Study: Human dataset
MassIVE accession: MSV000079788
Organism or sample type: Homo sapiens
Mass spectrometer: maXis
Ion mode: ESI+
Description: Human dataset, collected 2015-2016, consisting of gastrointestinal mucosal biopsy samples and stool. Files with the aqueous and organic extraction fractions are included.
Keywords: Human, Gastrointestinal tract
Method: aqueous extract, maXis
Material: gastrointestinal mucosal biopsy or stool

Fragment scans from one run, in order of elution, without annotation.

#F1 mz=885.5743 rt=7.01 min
Peak m/z: 120.082,129.104,130.067,130.107,132.082,136.077,159.093,169.135,171.114,185.131,185.167,186.092,197.130,213.090,215.142,216.101,226.158,227.107,240.136,284.128,673.365,809.433
Height: 584,999,256,133,154,315,620,166,121,157,137,142,136,269,124,126,128,164,145,148,127,122

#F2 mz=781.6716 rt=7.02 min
Peak m/z: 102.056,110.073,120.082,129.104,130.066,130.106,132.082,136.076,155.083,157.134,159.093,160.097,169.100,171.114,185.131,186.089,197.130,213.091,228.137,240.137,254.154,284.128
Height: 121,171,594,946,287,125,163,488,132,186,999,140,144,132,145,157,151,226,115,115,114,115

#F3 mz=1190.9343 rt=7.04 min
Peak m/z: 114.056,120.082,133.063,136.077,191.105,199.110,216.100,226.084,228.136,229.086,231.102,233.097,244.096,245.099,246.111,322.145,340.158,357.144,357.179,375.212,470.229,571.279
Height: 142,466,146,255,174,165,148,201,165,348,152,166,999,170,438,157,143,595,273,141,360,196

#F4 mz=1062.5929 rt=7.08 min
Peak m/z: 110.072,120.080,129.103,130.064,136.073,155.080,159.092,185.127,213.084,226.119,227.103,228.137,230.112,251.156,258.133,286.121,427.186,514.214,649.336,738.742,808.919,894.478
Height: 444,579,999,258,572,208,488,270,295,202,226,204,213,200,230,227,271,278,204,235,263,351

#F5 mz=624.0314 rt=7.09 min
Peak m/z: 289.944,331.952,351.960,393.970,413.977,415.972,455.985,475.993,477.988,540.006,541.008,558.015,622.030,624.033
Height: 11,14,14,28,14,15,24,27,48,113,23,36,999,18

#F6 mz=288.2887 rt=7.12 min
Peak m/z: 88.099,102.090,105.084,106.086,111.079,143.962,150.988,151.027,160.979,161.965,163.148,175.010,189.082,205.012,212.139,223.028,226.258,228.121,258.895,270.269,272.263,288.289
Height: 119,88,91,177,89,107,85,99,88,94,85,132,97,99,118,89,105,88,116,86,93,999

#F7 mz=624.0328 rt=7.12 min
Peak m/z: 289.941,331.952,393.970,413.977,415.971,455.986,475.992,477.989,540.006,541.008,558.015,622.030,624.032
Height: 12,16,31,21,14,23,32,42,120,14,42,999,25

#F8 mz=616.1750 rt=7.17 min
Peak m/z: 117.095,129.101,188.119,226.117,227.225,275.120,455.987,476.239,495.840,498.144,515.136,524.276,540.005,555.163,557.161,558.017,558.166,558.295,559.168,613.713,614.179,616.175
Height: 33,27,24,32,23,25,29,23,24,97,25,27,28,58,359,28,194,28,52,28,67,999

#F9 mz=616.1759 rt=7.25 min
Peak m/z: 498.149,499.153,500.152,543.146,544.150,555.166,556.169,557.163,558.165,559.168,560.174,614.178,616.176
Height: 38,10,5,10,6,22,14,432,163,36,7,76,999

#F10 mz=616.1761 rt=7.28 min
Peak m/z: 498.149,499.152,543.149,544.154,555.168,556.168,557.163,558.166,559.168,614.179,616.176
Height: 27,18,9,8,26,16,494,160,32,72,999

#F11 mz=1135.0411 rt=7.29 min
Peak m/z: 120.080,129.102,136.075,157.131,195.027,204.134,211.143,223.018,242.148,249.124,315.129,317.215,326.172,336.065,433.147,525.262,616.175,617.176,631.338,794.401,907.486,1091.613
Height: 561,570,774,268,214,379,245,999,234,269,406,267,323,242,385,277,702,217,334,479,262,311

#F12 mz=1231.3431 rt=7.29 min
Peak m/z: 110.070,120.080,129.102,136.075,201.087,284.123,330.126,341.168,560.146,569.180,571.176,572.181,597.154,613.175,614.175,615.167,616.171,617.180,618.185,687.838,1229.341,1231.347
Height: 93,155,95,139,64,62,76,72,63,87,219,83,76,114,98,999,737,251,69,60,89,278

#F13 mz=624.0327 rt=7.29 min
Peak m/z: 289.942,331.953,351.959,393.969,413.976,415.971,455.987,475.992,477.988,540.005,541.007,558.016,622.029,624.032
Height: 10,19,14,29,21,22,27,28,48,127,15,47,999,25

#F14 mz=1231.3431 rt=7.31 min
Peak m/z: 110.070,120.081,129.101,136.078,155.082,169.098,203.106,245.078,498.146,557.160,571.182,572.183,597.152,598.161,613.178,614.182,615.166,616.172,617.177,618.179,762.375,1231.343
Height: 51,77,109,68,54,56,74,54,66,66,237,88,55,53,66,85,999,693,210,101,52,351

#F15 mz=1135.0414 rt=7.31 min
Peak m/z: 114.054,120.081,129.103,136.074,183.148,195.026,204.133,223.021,242.153,244.092,315.131,326.170,336.066,428.217,433.151,616.178,631.336,794.402,795.405,907.488,1020.574,1091.608
Height: 247,557,400,555,294,371,726,999,523,360,436,470,420,264,351,756,449,668,471,373,229,297

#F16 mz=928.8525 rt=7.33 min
Peak m/z: 101.070,120.080,129.102,136.074,157.133,159.091,183.148,195.026,204.132,211.141,221.127,223.020,244.091,284.195,315.131,326.170,355.231,454.233,478.190,616.172,794.405,907.486
Height: 262,887,502,999,255,209,362,225,292,230,213,509,399,322,457,228,217,263,234,441,341,401

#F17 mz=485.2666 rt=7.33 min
Peak m/z: 102.092,105.066,144.105,162.015,162.112,162.849,163.115,164.930,187.016,190.011,203.860,259.906,296.172,299.182,324.161,325.248,342.170,348.072,354.825,414.866,426.193,427.194
Height: 102,40,36,42,999,42,129,46,39,81,36,50,40,37,66,40,39,44,38,39,159,67

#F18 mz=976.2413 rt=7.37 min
Peak m/z: 110.071,120.081,129.102,136.074,143.117,159.090,171.112,183.151,185.128,185.164,201.124,215.138,226.119,240.132,243.136,244.092,284.192,346.147,386.163,616.177,617.181,931.498
Height: 809,819,999,628,373,795,392,303,318,356,392,310,356,327,522,508,481,330,371,874,493,308

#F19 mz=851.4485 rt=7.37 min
Peak m/z: 110.069,120.080,121.081,129.101,136.076,157.132,159.091,171.115,185.129,199.177,201.122,215.139,242.149,244.095,284.198,315.131,326.169,355.234,400.220,428.216,616.173,794.402
Height: 348,999,219,886,952,230,411,236,312,233,281,379,240,313,361,228,338,225,223,239,401,302

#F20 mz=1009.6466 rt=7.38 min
Peak m/z: 120.080,129.102,136.075,183.150,200.103,204.133,211.143,217.066,221.128,242.148,244.093,258.109,284.196,314.117,315.129,326.169,355.231,454.230,525.268,631.337,794.404,907.486
Height: 999,448,521,317,154,300,185,164,167,178,405,171,248,195,369,512,164,180,205,172,330,252

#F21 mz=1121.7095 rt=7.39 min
Peak m/z: 120.080,129.103,136.075,183.149,204.134,211.144,242.149,244.093,284.196,314.117,315.128,326.170,388.257,428.209,454.231,631.341,794.405,795.409,907.484,908.492,1020.571,1091.604
Height: 884,379,999,695,646,386,446,554,402,570,959,922,357,428,609,583,727,386,606,461,522,528

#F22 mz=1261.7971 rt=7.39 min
Peak m/z: 120.080,129.101,136.075,183.148,204.134,314.116,315.129,326.171,388.254,454.227,517.297,525.265,631.341,741.322,794.405,795.403,907.485,908.487,1020.566,1021.573,1091.609,1092.607
Height: 386,543,537,515,587,625,462,999,263,743,261,357,399,405,743,418,462,322,367,275,655,337

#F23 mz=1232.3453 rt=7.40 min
Peak m/z: 110.072,129.102,130.104,136.076,138.052,152.055,183.146,284.128,328.154,571.171,571.276,572.191,597.155,613.181,615.166,616.171,616.247,616.338,617.175,676.345,804.072,1232.351
Height: 116,256,124,122,120,209,251,141,136,284,126,118,132,136,834,999,199,121,458,120,164,451

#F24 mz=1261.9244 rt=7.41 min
Peak m/z: 120.080,129.101,136.075,183.149,204.134,211.145,244.092,314.116,315.127,317.215,326.171,428.214,429.181,454.228,525.263,631.338,741.318,794.400,795.404,907.484,908.489,1020.569
Height: 316,335,448,304,459,278,383,544,404,250,999,251,295,696,453,276,435,534,260,391,311,319

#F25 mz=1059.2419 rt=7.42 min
Peak m/z: 120.080,129.066,129.102,136.074,200.103,240.133,258.110,271.137,328.201,329.145,339.167,356.187,411.197,616.177,652.002,652.338,652.667,675.679,709.374,738.368,756.050,1013.508
Height: 429,380,985,587,999,409,715,679,450,396,424,577,398,398,412,749,515,617,504,446,390,566

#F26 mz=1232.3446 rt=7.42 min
Peak m/z: 102.054,120.078,129.102,136.074,185.095,200.104,201.121,213.081,228.135,240.102,241.081,253.094,341.220,460.234,571.175,572.173,615.167,616.172,617.178,652.004,684.615,1232.334
Height: 208,354,335,210,170,226,215,255,207,173,260,189,197,178,338,197,999,604,225,175,231,184

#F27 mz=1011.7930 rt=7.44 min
Peak m/z: 120.080,129.102,136.075,171.112,183.148,200.102,204.134,211.144,217.064,242.149,244.093,284.197,313.187,314.116,315.128,326.170,407.158,428.212,454.232,631.337,794.404,907.488
Height: 999,579,639,185,330,212,339,361,187,336,360,182,221,295,499,598,202,274,186,291,352,269

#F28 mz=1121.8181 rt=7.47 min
Peak m/z: 120.080,129.102,136.075,183.150,204.134,211.145,217.062,244.093,284.195,314.115,315.128,326.170,327.173,407.155,428.209,454.228,478.187,525.266,631.339,794.402,907.484,1020.569
Height: 901,486,955,428,560,277,289,364,313,515,640,999,257,299,286,357,320,320,315,512,492,325

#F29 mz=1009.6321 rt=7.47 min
Peak m/z: 120.080,129.102,136.075,157.132,183.149,204.136,216.096,217.063,242.151,243.146,244.091,258.110,259.107,314.115,315.127,326.172,429.175,454.231,525.264,716.443,794.405,907.485
Height: 999,678,868,201,363,404,225,286,390,197,420,204,303,254,454,602,195,274,301,199,310,306

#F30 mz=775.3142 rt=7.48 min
Peak m/z: 110.071,120.081,121.084,129.103,136.076,159.092,171.113,185.091,185.129,197.127,211.140,226.125,244.092,278.114,299.139,313.153,314.157,341.212,377.175,458.240,475.171,484.286
Height: 49,97,42,153,145,57,46,50,53,77,46,49,45,48,123,999,191,44,65,44,115,44
